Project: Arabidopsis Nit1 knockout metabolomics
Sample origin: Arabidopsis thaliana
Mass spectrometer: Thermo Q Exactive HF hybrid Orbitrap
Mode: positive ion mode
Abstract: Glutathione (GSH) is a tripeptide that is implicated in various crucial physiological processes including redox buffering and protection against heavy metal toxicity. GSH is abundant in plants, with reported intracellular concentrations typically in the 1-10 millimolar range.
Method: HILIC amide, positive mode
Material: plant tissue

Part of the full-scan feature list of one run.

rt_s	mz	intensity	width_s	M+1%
453	182.0816	5.6e6	3	13
453	146.1654	2.6e6	2	-
453	383.0955	2.1e6	2	19
453	220.0642	1.2e6	2	-
453	203.2233	1.2e6	3	-
453	375.1533	7.6e6	2	21
453	217.0508	3.6e6	2	6
453	184.0583	1.2e6	2	-
454	329.1382	5.8e6	2	11
454	291.1055	5.0e6	6	11
454	308.1222	4.9e6	2	-
454	236.1319	3.4e6	2	10
454	258.1140	1.9e6	2	-
454	211.0695	1.9e6	2	25
454	321.0376	1.2e6	2	-
454	212.0545	2.1e6	2	-
454	64.0160	4.6e6	2	-
454	497.9942	3.2e6	3	13
454	154.0953	1.6e6	2	-
455	90.9768	6.1e6	1	-
455	162.0504	5.9e6	2	-
455	362.0708	5.0e6	2	11
455	226.9518	4.9e6	2	-
455	550.0079	3.3e6	3	17
455	158.9643	2.5e6	2	-
455	324.0104	2.3e6	2	-
455	242.9857	1.4e6	2	-
455	348.0553	1.2e6	2	-
455	391.9981	1.0e6	2	-
455	182.0613	1.0e6	4	-
455	70.0653	7.4e6	3	-
455	236.0719	6.0e6	3	11
455	184.0406	1.9e6	3	-
455	225.0349	1.6e6	5	-
455	174.0140	1.2e6	3	-
456	104.0708	9.2e6	4	-
456	221.0036	5.7e6	3	8
456	177.1563	5.1e6	2	-
456	468.0046	3.9e6	4	-
456	274.0901	3.6e6	4	-
456	178.9929	3.0e6	5	-
456	195.0243	2.2e6	4	-
456	116.0653	2.1e6	5	-
456	218.0284	1.8e6	4	-
456	366.0657	1.8e6	6	-
456	200.0179	1.6e6	3	-
456	715.0536	1.1e6	2	-
456	271.0405	1.0e6	3	-
456	319.1004	4.1e6	5	13
456	446.0227	1.9e6	6	-
456	205.0685	1.8e6	4	-
457	90.9768	5.4e6	1	-
457	138.0527	5.3e6	2	-
457	168.0456	3.3e6	7	-
457	114.0375	2.8e6	6	-
457	182.0789	1.5e6	2	-
457	154.1680	2.4e6	4	-
457	192.0303	2.3e6	5	-
457	231.0814	1.0e6	5	-
457	235.0445	8.2e6	5	-
457	198.0421	5.0e6	7	8
457	213.0373	4.7e6	5	5
457	439.0595	4.3e6	7	-
457	170.0484	3.4e6	6	-
457	457.0775	2.6e6	7	-
457	693.0723	2.5e6	4	23
457	424.0404	1.3e6	6	-
457	225.0850	1.0e6	1	-
458	86.0602	2.6e6	5	-
458	198.0975	5.6e6	5	-
458	190.0712	1.2e6	4	-
458	197.0498	3.3e6	7	-
458	342.1764	2.8e6	7	11
458	118.0322	2.6e6	7	-
458	130.0864	2.2e6	5	-
458	230.1584	2.1e6	4	-
458	87.0265	1.9e6	6	-
458	272.1258	1.8e6	5	-
458	128.0530	1.4e6	6	-
458	188.0556	1.2e6	3	-
458	230.0892	1.1e6	5	-
458	238.0925	1.0e6	3	-
459	445.0927	6.0e6	3	15
459	347.1318	5.8e6	5	-
459	236.0368	5.8e6	5	4
459	344.0838	4.7e6	7	13
459	243.0479	4.7e6	3	12
459	211.0693	4.5e6	4	26
459	182.0306	3.9e6	5	-
459	276.0033	3.9e6	6	-
459	210.0376	3.5e6	3	-
459	148.0595	3.4e6	44	-
459	286.1402	3.1e6	7	-
459	456.0859	3.1e6	7	-
459	275.0676	3.0e6	3	-
459	440.0509	3.0e6	7	-
459	315.1224	2.5e6	3	9
459	423.1108	2.2e6	3	-
459	294.1075	2.2e6	4	20
459	240.0846	2.0e6	4	-
459	257.0635	2.0e6	3	-
459	240.0505	1.9e6	7	-
459	130.0323	1.9e6	6	-
459	409.1700	1.5e6	3	-
459	158.0926	1.5e6	4	-
459	488.1414	1.5e6	3	-
459	441.0681	1.4e6	7	13
459	553.1198	1.4e6	3	-
459	319.1295	1.4e6	2	-
459	236.0452	1.3e6	5	-
459	333.1089	1.1e6	5	-
459	87.0442	2.5e6	5	-
459	324.0944	1.1e6	2	-
459	332.1345	1.0e6	9	-
460	250.0150	8.1e6	4	-
460	414.1048	3.7e6	4	15
460	204.0563	2.3e6	6	-
460	129.0370	2.0e6	9	-
460	368.0779	1.1e6	2	-
460	347.0961	1.1e6	3	-
460	316.1607	7.4e6	5	16
460	100.0758	6.2e6	15	-
460	444.1152	3.7e6	3	15
460	225.0760	2.4e6	3	-
460	257.1169	2.0e6	4	-
460	346.0963	1.9e6	4	-
460	80.2772	1.9e6	3	-
460	80.2787	1.2e6	3	-
460	70.0653	7.2e6	2	-
460	259.1405	3.7e6	4	8
460	175.1406	3.4e6	2	-
460	101.0599	2.3e6	5	-
460	299.1343	2.0e6	5	15
460	137.0811	1.4e6	5	-
461	512.2071	5.0e6	3	21
461	74.0966	3.9e6	9	-
461	229.0323	3.6e6	2	-
461	154.1558	3.2e6	2	-
461	263.0742	3.2e6	3	-
461	66.1158	2.4e6	2	-
461	131.1293	2.1e6	7	-
461	68.1299	1.5e6	2	-
461	189.1236	1.5e6	2	-
461	213.0848	1.3e6	2	-
461	150.8688	1.2e6	2	-
461	155.5006	1.1e6	2	-
461	177.0873	1.0e6	4	-
461	150.1400	1.0e6	2	-
461	218.1026	3.8e6	4	12
461	118.0653	1.8e6	15	-
461	344.1921	1.3e6	4	-
462	491.1643	7.9e6	3	22
462	124.0395	3.9e6	1	10
462	187.0369	2.4e6	3	-
462	191.1029	2.3e6	3	-
462	161.0382	1.8e6	2	-
462	113.0000	1.2e6	3	-
462	285.1086	1.1e6	2	-
462	272.1343	4.2e6	3	13
462	507.1384	3.9e6	2	23
462	302.1351	3.6e6	4	17
462	300.1658	3.2e6	2	9
462	255.1078	3.0e6	2	9
462	430.1748	3.0e6	2	-
462	164.0556	1.0e6	2	-
462	132.0658	1.0e6	2	-
462	294.1551	6.6e6	3	12
462	305.1423	6.1e6	2	13
462	124.0395	5.8e6	2	6
462	217.0897	5.5e6	2	-
462	261.1161	4.8e6	2	-
462	391.1243	2.8e6	2	-
462	210.0976	2.6e6	3	-
462	143.0817	2.0e6	2	-
462	434.1121	1.9e6	2	19
462	193.0710	1.7e6	3	-
462	190.1076	1.7e6	3	-
462	475.1908	1.5e6	2	-
462	315.0989	1.5e6	3	-
462	352.2237	1.4e6	3	22
462	331.0730	1.3e6	2	-
462	285.0401	1.2e6	2	-
462	233.1132	1.2e6	4	-
462	159.0767	1.0e6	5	-
463	175.1080	3.8e6	2	7
463	228.1710	3.0e6	3	11
463	399.1881	1.6e6	2	24
463	157.0497	1.2e6	3	-
463	268.1219	1.0e6	3	-
463	219.1342	1.9e6	4	-
464	146.0812	5.8e6	3	6
464	333.1160	4.7e6	4	14
464	349.0902	3.8e6	4	13
464	213.1237	2.7e6	7	-
464	349.1105	1.2e6	6	-
464	240.2075	1.0e6	3	-
464	286.0328	4.5e6	2	13
464	270.0588	3.2e6	2	-
464	144.0657	1.9e6	3	-
464	242.1026	2.2e6	2	-
